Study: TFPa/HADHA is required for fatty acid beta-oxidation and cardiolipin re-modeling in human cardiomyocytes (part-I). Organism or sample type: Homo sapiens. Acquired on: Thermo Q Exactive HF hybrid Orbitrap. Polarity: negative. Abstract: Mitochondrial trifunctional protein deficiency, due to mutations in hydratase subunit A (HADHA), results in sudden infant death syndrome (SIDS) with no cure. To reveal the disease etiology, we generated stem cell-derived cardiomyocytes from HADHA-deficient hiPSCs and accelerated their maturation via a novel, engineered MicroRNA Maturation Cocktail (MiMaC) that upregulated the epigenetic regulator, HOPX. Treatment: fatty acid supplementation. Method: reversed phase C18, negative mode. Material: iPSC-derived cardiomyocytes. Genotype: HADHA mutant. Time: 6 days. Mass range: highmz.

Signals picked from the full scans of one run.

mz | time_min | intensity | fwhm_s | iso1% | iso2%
1546.059 | 4.14 | 7.5e4 | 2 | 84 | 40
1568.040 | 4.14 | 5.5e4 | 2 | 81 | 65
1630.040 | 4.14 | 5.4e4 | 2 | 98 | 98
1628.014 | 4.14 | 2.3e4 | 3 | 98 | -
1566.024 | 4.14 | 1.9e4 | 2 | 97 | -
1447.057 | 4.14 | 1.9e4 | 2 | - | -
1558.049 | 4.14 | 1.7e4 | 2 | 66 | -
1560.091 | 4.15 | 4.0e4 | 2 | 89 | -
1498.087 | 4.15 | 5.2e4 | 2 | 85 | -
1685.098 | 4.15 | 2.3e4 | 2 | 58 | -
1530.083 | 4.15 | 1.8e4 | 2 | 86 | -
1448.071 | 4.15 | 7.7e4 | 2 | 91 | 40
1608.058 | 4.15 | 5.7e4 | 2 | 92 | 54
1572.076 | 4.15 | 4.3e4 | 2 | 87 | 42
1518.023 | 4.15 | 4.0e4 | 2 | 78 | -
1524.106 | 4.15 | 3.0e4 | 2 | 96 | -
1622.096 | 4.15 | 2.9e4 | 2 | - | -
1494.028 | 4.15 | 2.8e4 | 2 | 108 | -
1583.059 | 4.15 | 2.6e4 | 2 | - | -
1571.061 | 4.15 | 2.2e4 | 2 | - | -
1707.082 | 4.15 | 2.1e4 | 3 | - | -
1496.043 | 4.15 | 5.9e4 | 2 | 74 | -
1594.058 | 4.15 | 3.6e4 | 2 | 81 | -
1517.010 | 4.15 | 2.1e4 | 2 | - | -
1507.034 | 4.15 | 2.0e4 | 2 | 93 | -
1446.053 | 4.15 | 2.0e4 | 2 | - | -
1475.030 | 4.15 | 1.8e4 | 2 | - | -
1241.775 | 4.16 | 5.9e4 | 3 | 75 | -
1516.007 | 4.16 | 2.4e4 | 2 | - | -
1425.018 | 4.16 | 2.7e4 | 2 | 83 | 38
1537.023 | 4.16 | 1.9e4 | 2 | 84 | -
1479.706 | 4.17 | 3.9e4 | 1 | 76 | 41
1335.702 | 4.17 | 3.1e4 | 2 | 81 | 48
1361.718 | 4.17 | 2.9e4 | 2 | 78 | -
1285.685 | 4.17 | 7.0e4 | 2 | 77 | 33
1397.701 | 4.17 | 2.7e4 | 2 | 77 | 35
1367.689 | 4.17 | 1.9e4 | 1 | 79 | 35
1771.702 | 4.19 | 1.2e5 | 2 | 127 | 107
1781.730 | 4.19 | 6.3e4 | 2 | 131 | 71
1423.715 | 4.19 | 4.9e4 | 2 | 86 | 33
1797.731 | 4.19 | 4.0e4 | 2 | 122 | 99
1795.746 | 4.19 | 1.7e4 | 2 | 125 | -
1717.906 | 4.19 | 4.1e4 | 2 | 105 | 58
1387.796 | 4.19 | 1.7e4 | 3 | 70 | -
1505.721 | 4.20 | 5.5e4 | 2 | 93 | 45
1849.867 | 4.20 | 3.2e4 | 2 | 92 | 58
1451.033 | 4.20 | 2.8e4 | 2 | 88 | 49
1393.705 | 4.21 | 6.0e4 | 2 | 82 | 31
1794.095 | 4.21 | 1.9e4 | 2 | - | -
1247.725 | 4.21 | 9.9e4 | 3 | 62 | -
1237.697 | 4.21 | 8.0e4 | 3 | 70 | 61
1201.718 | 4.21 | 7.2e4 | 2 | 70 | 34
1618.081 | 4.21 | 6.3e4 | 2 | 91 | -
1648.081 | 4.21 | 5.0e4 | 2 | - | -
1772.111 | 4.21 | 4.8e4 | 2 | 97 | 53
1544.042 | 4.21 | 4.0e4 | 2 | - | -
1669.053 | 4.21 | 3.9e4 | 3 | - | -
1525.068 | 4.21 | 3.3e4 | 2 | - | -
1640.064 | 4.21 | 3.3e4 | 3 | 74 | -
1605.024 | 4.21 | 2.9e4 | 3 | - | -
1740.035 | 4.21 | 2.6e4 | 9 | - | -
1298.879 | 4.21 | 2.5e4 | 2 | - | -
1273.854 | 4.21 | 2.2e4 | 2 | 59 | -
1680.075 | 4.21 | 2.0e4 | 3 | - | -
1758.100 | 4.21 | 2.0e4 | 2 | - | -
1665.092 | 4.21 | 2.0e4 | 3 | - | -
1535.038 | 4.21 | 1.8e4 | 3 | - | -
1283.722 | 4.22 | 3.3e4 | 3 | 64 | 24
1474.087 | 4.22 | 1.0e5 | 2 | 85 | 49
1647.086 | 4.22 | 9.4e4 | 2 | - | -
1655.043 | 4.22 | 8.0e4 | 3 | - | -
1668.079 | 4.22 | 5.5e4 | 3 | - | -
1548.312 | 4.22 | 5.4e4 | 2 | 90 | 41
1583.051 | 4.22 | 5.4e4 | 3 | - | -
1547.839 | 4.22 | 5.2e4 | 2 | 100 | -
1620.080 | 4.22 | 4.5e4 | 2 | 82 | 87
1501.049 | 4.22 | 4.2e4 | 3 | 91 | 44
1642.080 | 4.22 | 3.5e4 | 2 | 71 | -
1520.042 | 4.22 | 3.3e4 | 2 | 100 | -
1582.040 | 4.22 | 3.2e4 | 3 | - | -
1545.043 | 4.22 | 3.1e4 | 3 | - | -
1420.074 | 4.22 | 2.7e4 | 2 | 87 | 52
1272.850 | 4.22 | 2.6e4 | 2 | - | -
1297.878 | 4.22 | 2.5e4 | 2 | - | -
1577.086 | 4.22 | 2.5e4 | 2 | - | -
1704.066 | 4.22 | 2.2e4 | 4 | - | -
1579.975 | 4.22 | 2.2e4 | 3 | - | -
1556.095 | 4.22 | 2.2e4 | 2 | 86 | 35
1548.379 | 4.22 | 2.1e4 | 1 | 191 | -
1627.006 | 4.22 | 1.7e4 | 3 | - | -
1604.005 | 4.22 | 1.7e4 | 4 | - | -
1593.042 | 4.22 | 8.6e4 | 3 | 84 | 57
1628.012 | 4.22 | 8.4e4 | 3 | 97 | -
1560.059 | 4.22 | 7.2e4 | 3 | 55 | 23
1386.936 | 4.22 | 7.1e4 | 2 | 87 | 55
1567.060 | 4.22 | 6.0e4 | 3 | 129 | 91
1343.744 | 4.22 | 4.7e4 | 2 | 59 | 34
1764.075 | 4.22 | 4.2e4 | 3 | 97 | -
1734.069 | 4.22 | 3.7e4 | 3 | - | -
1638.047 | 4.22 | 3.4e4 | 3 | - | -
1706.078 | 4.22 | 3.3e4 | 4 | - | -
1264.722 | 4.22 | 3.2e4 | 3 | 59 | -
1249.731 | 4.22 | 2.8e4 | 3 | 33 | -
1541.045 | 4.22 | 2.8e4 | 3 | 101 | 67
1533.042 | 4.22 | 2.6e4 | 2 | 78 | -
1544.871 | 4.22 | 2.5e4 | 2 | - | -
1750.059 | 4.22 | 2.0e4 | 3 | 148 | -
1650.004 | 4.22 | 2.0e4 | 3 | 79 | -
1679.058 | 4.22 | 1.8e4 | 7 | - | -
1728.052 | 4.23 | 3.2e4 | 3 | 106 | 71
1675.041 | 4.23 | 3.2e4 | 3 | 68 | 57
1329.727 | 4.23 | 2.9e4 | 3 | 70 | 27
1611.077 | 4.23 | 5.8e4 | 3 | 72 | -
1578.092 | 4.23 | 2.1e4 | 3 | - | -
1666.081 | 4.23 | 1.0e5 | 2 | 94 | -
1592.039 | 4.23 | 9.7e4 | 3 | - | -
1630.020 | 4.23 | 7.8e4 | 3 | 72 | -
1559.054 | 4.23 | 7.5e4 | 3 | - | -
1608.063 | 4.23 | 5.7e4 | 3 | 134 | -
1584.058 | 4.23 | 4.4e4 | 2 | - | -
1735.073 | 4.23 | 3.8e4 | 2 | 62 | -
1581.034 | 4.23 | 3.3e4 | 3 | - | -
1672.103 | 4.23 | 2.9e4 | 3 | - | -
1756.125 | 4.23 | 2.5e4 | 2 | 120 | -
1707.084 | 4.23 | 2.5e4 | 4 | - | -
1705.069 | 4.23 | 2.1e4 | 4 | - | -
1389.944 | 4.23 | 1.9e4 | 2 | - | -
1687.100 | 4.23 | 1.9e4 | 2 | - | -
1696.086 | 4.23 | 1.7e4 | 3 | - | -
1614.029 | 4.23 | 1.7e4 | 1 | 83 | 83
1586.081 | 4.23 | 4.7e4 | 1 | 84 | 49
1477.047 | 4.23 | 1.0e5 | 2 | 81 | 37
1586.095 | 4.23 | 5.2e4 | 2 | 77 | 45
1674.035 | 4.23 | 3.2e4 | 3 | - | -
1689.994 | 4.23 | 2.0e4 | 3 | 82 | 53
1607.047 | 4.24 | 2.8e4 | 7 | - | -
1277.715 | 4.25 | 9.8e4 | 3 | 68 | 55
1301.760 | 4.25 | 8.3e4 | 3 | 82 | -
1304.733 | 4.25 | 2.4e4 | 3 | 91 | 33
1303.767 | 4.27 | 2.4e4 | 3 | - | -
1288.751 | 4.27 | 2.3e4 | 3 | 49 | -
1323.745 | 4.27 | 2.2e4 | 3 | - | -
1244.747 | 4.27 | 1.8e4 | 3 | - | -
1656.056 | 4.28 | 1.1e5 | 6 | 99 | -
1527.066 | 4.28 | 5.5e4 | 4 | 96 | 50
1207.762 | 4.28 | 3.3e4 | 4 | - | -
1738.060 | 4.28 | 2.4e4 | 4 | 94 | -
1714.014 | 4.28 | 2.0e4 | 7 | - | -
1678.047 | 4.28 | 1.8e4 | 7 | - | -
1205.755 | 4.29 | 1.1e5 | 5 | 74 | -
1827.042 | 4.29 | 3.1e4 | 3 | - | -
1606.038 | 4.29 | 2.6e4 | 2 | - | -
1681.071 | 4.29 | 2.4e4 | 3 | - | -
1800.015 | 4.29 | 2.3e4 | 3 | 99 | -
1667.027 | 4.29 | 1.8e4 | 3 | - | -
1754.030 | 4.29 | 1.7e4 | 2 | 72 | -
1563.049 | 4.29 | 1.0e5 | 2 | 97 | -
1692.040 | 4.29 | 6.5e4 | 2 | - | -
1645.054 | 4.29 | 5.0e4 | 5 | - | -
1584.058 | 4.29 | 3.6e4 | 3 | 114 | -
1824.061 | 4.29 | 3.4e4 | 2 | 100 | -
1620.046 | 4.29 | 2.1e4 | 3 | - | -
1288.772 | 4.29 | 2.0e4 | 2 | 34 | -
1777.055 | 4.29 | 1.8e4 | 2 | 98 | -
1846.058 | 4.29 | 1.7e4 | 5 | - | -
1553.080 | 4.30 | 3.6e4 | 2 | 90 | -
1792.077 | 4.30 | 2.9e4 | 4 | 114 | -
1503.062 | 4.31 | 1.7e4 | 4 | - | -
1643.018 | 4.31 | 1.7e4 | 3 | - | -
1768.073 | 4.32 | 1.4e5 | 4 | 97 | -
1231.769 | 4.32 | 8.2e4 | 3 | 67 | 26
1850.075 | 4.32 | 2.8e4 | 4 | 108 | -
1790.068 | 4.32 | 2.3e4 | 3 | 100 | -
1504.068 | 4.32 | 1.7e4 | 3 | - | -
1718.056 | 4.32 | 8.5e4 | 2 | - | -
1639.086 | 4.32 | 7.9e4 | 6 | 100 | -
1819.096 | 4.32 | 3.1e4 | 2 | - | -
1719.063 | 4.33 | 9.8e4 | 3 | - | -
1741.038 | 4.33 | 2.8e4 | 9 | - | -
1732.099 | 4.33 | 2.2e4 | 4 | 96 | 85
1810.060 | 4.33 | 1.7e4 | 3 | 87 | 107
1589.064 | 4.33 | 1.1e5 | 3 | 88 | 48
1708.091 | 4.33 | 6.6e4 | 2 | 99 | -
1876.092 | 4.33 | 5.9e4 | 2 | 111 | 65
1852.053 | 4.33 | 3.4e4 | 3 | 112 | 92
1816.072 | 4.33 | 2.8e4 | 2 | 103 | -
1668.032 | 4.33 | 2.5e4 | 4 | - | -
1656.105 | 4.33 | 2.5e4 | 2 | 106 | -
1892.058 | 4.33 | 1.8e4 | 2 | 89 | 88
1820.105 | 4.34 | 7.0e4 | 3 | 92 | 64
1646.061 | 4.34 | 6.3e4 | 5 | - | -
1539.048 | 4.34 | 4.9e4 | 4 | - | -
1600.110 | 4.34 | 3.9e4 | 2 | 91 | 39
1803.028 | 4.34 | 2.4e4 | 7 | 81 | -
1870.073 | 4.34 | 2.2e4 | 2 | - | -
1872.076 | 4.34 | 1.7e4 | 3 | 89 | 82
1574.100 | 4.34 | 1.4e5 | 2 | 86 | 45
1842.044 | 4.34 | 2.5e4 | 4 | - | -
1848.050 | 4.34 | 2.5e4 | 4 | 97 | -
1830.050 | 4.34 | 2.3e4 | 2 | 61 | 49
